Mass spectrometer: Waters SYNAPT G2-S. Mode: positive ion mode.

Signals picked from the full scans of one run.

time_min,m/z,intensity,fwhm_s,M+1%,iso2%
10.30,361.147,2.7e2,64,-,-
10.36,740.639,8.3e2,64,-,-
10.36,357.012,7.0e2,40,-,-
10.36,787.620,5.4e2,56,-,-
10.36,840.713,4.6e2,36,-,-
10.36,155.155,3.2e2,28,-,-
10.41,745.594,2.1e3,76,28,-
10.41,519.402,8.5e2,108,-,-
10.41,759.583,7.3e2,32,-,-
10.41,815.617,5.8e2,16,-,-
10.41,282.051,4.9e2,88,-,-
10.41,752.622,4.9e2,64,-,-
10.41,820.706,4.1e2,36,-,-
10.41,343.173,3.4e2,25,-,-
10.49,712.600,1.3e3,99,-,-
10.49,775.639,7.3e2,96,-,-
10.49,753.669,6.6e2,25,-,-
10.49,822.674,6.1e2,48,-,-
10.49,831.668,5.6e2,36,-,-
10.49,785.589,5.2e2,64,-,-
10.49,176.118,5.0e2,157,-,-
10.49,659.588,4.2e2,56,-,-
10.49,821.695,4.0e2,36,-,-
10.49,786.602,3.6e2,28,-,-
10.49,159.100,3.4e2,40,-,-
10.49,797.666,2.9e2,32,-,-
10.55,766.651,8.9e2,109,63,-
10.55,713.585,8.6e2,36,-,-
10.55,848.684,7.4e2,79,-,-
10.55,660.598,5.7e2,28,-,-
10.55,261.146,4.9e2,32,-,-
10.55,759.642,4.7e2,40,-,-
10.55,135.003,4.7e2,153,-,-
10.55,801.591,4.2e2,40,-,-
10.55,239.089,4.2e2,40,-,-
10.55,465.393,4.1e2,16,-,-
10.55,579.533,2.8e2,28,-,-
10.63,731.576,1.8e3,104,39,-
10.63,796.648,1.8e3,28,-,-
10.63,123.092,1.6e3,254,-,-
10.63,729.592,1.4e3,20,-,-
10.63,335.124,1.3e3,28,-,-
10.63,301.139,1.3e3,25,-,-
10.63,739.659,1.1e3,25,-,-
10.63,783.644,9.8e2,23,-,-
10.63,713.597,9.8e2,60,38,39
10.63,331.209,8.8e2,245,-,-
10.63,726.622,7.5e2,76,-,-
10.63,215.089,6.9e2,295,-,-
10.63,317.135,5.7e2,185,-,-
10.63,741.642,5.7e2,101,-,-
10.63,661.538,5.5e2,120,-,-
10.63,847.715,5.3e2,51,-,-
10.63,775.623,4.9e2,28,-,-
10.63,834.716,4.7e2,43,-,-
10.63,821.621,4.2e2,89,-,-
10.63,273.094,4.2e2,156,-,-
10.63,604.542,4.0e2,28,-,-
10.63,229.104,3.9e2,81,-,-
10.63,136.087,3.8e2,91,-,-
10.63,251.126,3.6e2,28,-,-
10.63,631.488,3.5e2,25,-,-
10.63,289.126,3.4e2,80,-,-
10.63,788.588,3.1e2,33,-,-
10.63,133.075,2.9e2,36,-,-
10.69,745.590,2.0e3,108,55,-
10.69,545.418,1.5e3,172,-,-
10.69,787.645,1.0e3,40,-,-
10.69,773.606,7.6e2,25,-,-
10.69,682.608,6.5e2,40,-,-
10.69,835.637,6.4e2,73,-,-
10.69,701.567,6.1e2,28,-,-
10.69,840.702,5.2e2,53,-,-
10.69,831.692,4.3e2,76,-,-
10.69,838.642,3.9e2,44,-,-
10.69,221.074,3.4e2,35,-,-
10.69,214.253,3.3e2,79,-,-
10.69,758.594,2.5e2,53,-,-
10.69,167.118,2.4e2,48,-,-
10.69,368.424,2.3e2,36,-,-
10.77,357.012,1.6e3,36,-,-
10.77,268.978,7.1e2,33,-,-
10.77,291.994,6.9e2,177,-,-
10.77,343.132,5.4e2,36,-,-
10.77,842.720,4.9e2,43,-,-
10.82,137.108,9.2e2,222,-,-
10.82,343.130,7.3e2,48,-,-
10.82,603.535,7.0e2,81,-,-
10.82,144.081,6.8e2,157,-,-
10.82,815.605,5.7e2,56,-,-
10.82,782.679,4.5e2,36,-,-
10.82,195.123,3.6e2,92,-,-
10.82,164.107,3.5e2,48,-,-
10.82,273.131,3.3e2,32,-,-
10.88,111.092,7.6e2,197,-,-
10.88,836.730,6.3e2,44,-,-
10.88,713.605,5.3e2,64,-,-
10.88,845.690,5.1e2,23,-,-
10.88,835.646,4.5e2,32,-,-
10.88,794.689,4.3e2,40,-,-
10.88,304.299,4.1e2,124,-,-
10.96,842.699,7.4e2,35,-,-
10.96,104.071,6.4e2,76,-,-
10.96,813.668,6.1e2,76,-,-
10.96,108.081,5.8e2,104,-,-
10.96,808.688,5.2e2,25,-,-
10.96,846.737,5.2e2,28,-,-
10.96,164.143,4.3e2,152,-,-
10.96,150.092,4.1e2,51,-,-
10.96,761.567,4.0e2,44,-,-
10.96,747.555,3.8e2,113,-,-
10.96,611.182,2.9e2,56,-,-
11.02,158.096,1.3e3,237,-,-
11.02,207.032,1.3e3,149,-,-
11.02,813.611,6.2e2,84,-,-
11.02,809.615,4.3e2,48,-,-
11.02,652.144,3.5e2,53,-,-
11.02,803.632,3.4e2,36,-,-
11.02,257.099,3.2e2,35,-,-
11.10,810.716,4.8e2,81,-,-
11.10,576.503,4.6e2,76,-,-
11.10,520.409,4.5e2,28,-,-
11.10,165.102,3.5e2,169,-,-
11.10,766.672,3.5e2,81,-,-
11.10,153.114,3.3e2,28,-,-
11.10,809.629,2.9e2,69,-,-
11.15,179.064,2.2e3,253,-,-
11.15,796.642,9.3e2,25,-,-
11.15,800.648,7.5e2,33,-,-
11.15,287.147,5.3e2,91,-,-
11.15,848.719,5.1e2,56,-,-
11.15,817.685,4.1e2,48,-,-
11.15,358.011,3.8e2,48,-,-
11.15,149.107,3.8e2,101,-,-
11.15,825.695,3.0e2,60,-,-
11.15,369.297,2.8e2,33,-,-
11.23,845.704,1.8e3,116,-,-
11.23,829.684,1.6e3,137,-,-
11.23,266.999,1.1e3,137,-,-
11.23,608.942,9.5e2,16,-,-
11.23,795.608,5.3e2,44,-,-
11.23,846.658,5.1e2,36,-,-
11.23,827.619,5.1e2,133,-,-
11.23,789.650,3.9e2,32,-,-
11.23,178.134,3.3e2,108,-,-
11.23,283.224,3.0e2,28,-,-
11.23,134.097,2.6e2,48,-,-
11.29,329.193,4.5e2,99,-,-
11.29,182.190,4.5e2,33,-,-
11.29,840.661,4.2e2,41,-,-
11.29,778.691,4.2e2,53,-,-
11.29,842.642,4.2e2,56,-,-
11.29,825.604,4.0e2,48,-,-
11.29,849.700,3.9e2,36,-,-
11.29,302.078,3.5e2,36,-,-
11.29,490.055,2.7e2,71,-,-
11.35,280.096,7.3e2,237,-,-
11.35,813.589,5.9e2,101,-,-
11.35,803.644,5.5e2,36,-,-
11.35,417.035,3.4e2,51,-,-
11.35,161.107,2.9e2,23,-,-
11.35,190.134,2.8e2,53,-,-
11.43,136.112,9.3e2,209,-,-
11.43,793.670,7.0e2,56,-,-
11.43,767.655,6.2e2,116,-,-
11.43,661.466,5.6e2,35,-,-
11.43,151.123,5.3e2,217,-,-
11.43,817.640,5.2e2,48,-,-
11.43,717.561,4.2e2,53,-,-
11.43,178.122,4.1e2,36,-,-
11.43,237.079,3.9e2,16,-,-
11.43,756.621,3.9e2,33,-,-
11.43,200.237,3.1e2,63,-,-
11.43,830.717,3.0e2,28,-,-
11.43,100.076,2.8e2,41,-,-
11.49,431.084,6.4e2,97,-,-
11.49,781.666,3.8e2,25,-,-
11.49,368.425,2.7e2,23,-,-
11.56,415.036,1.0e3,161,-,-
11.56,430.088,9.2e2,88,-,-
11.56,774.635,7.9e2,44,-,-
11.56,223.064,5.1e2,145,-,-
11.56,359.010,4.4e2,40,-,-
11.56,760.621,4.1e2,40,-,-
11.56,282.994,4.0e2,73,-,-
11.56,149.107,3.4e2,48,-,-
11.56,723.624,3.4e2,35,-,-
11.56,267.999,3.4e2,36,-,-
11.56,203.129,2.9e2,35,-,-
11.62,842.715,9.0e2,32,-,-
11.62,175.132,9.0e2,253,-,-
11.62,343.015,7.7e2,161,-,-
11.62,573.485,5.7e2,92,-,-
11.62,797.705,5.5e2,61,-,-
11.62,156.081,5.2e2,92,-,-
11.62,167.118,3.2e2,43,-,-
11.70,199.180,1.8e3,262,-,-
11.70,758.218,1.5e3,32,-,-
11.70,109.076,6.1e2,258,-,-
11.70,152.118,5.7e2,240,-,-
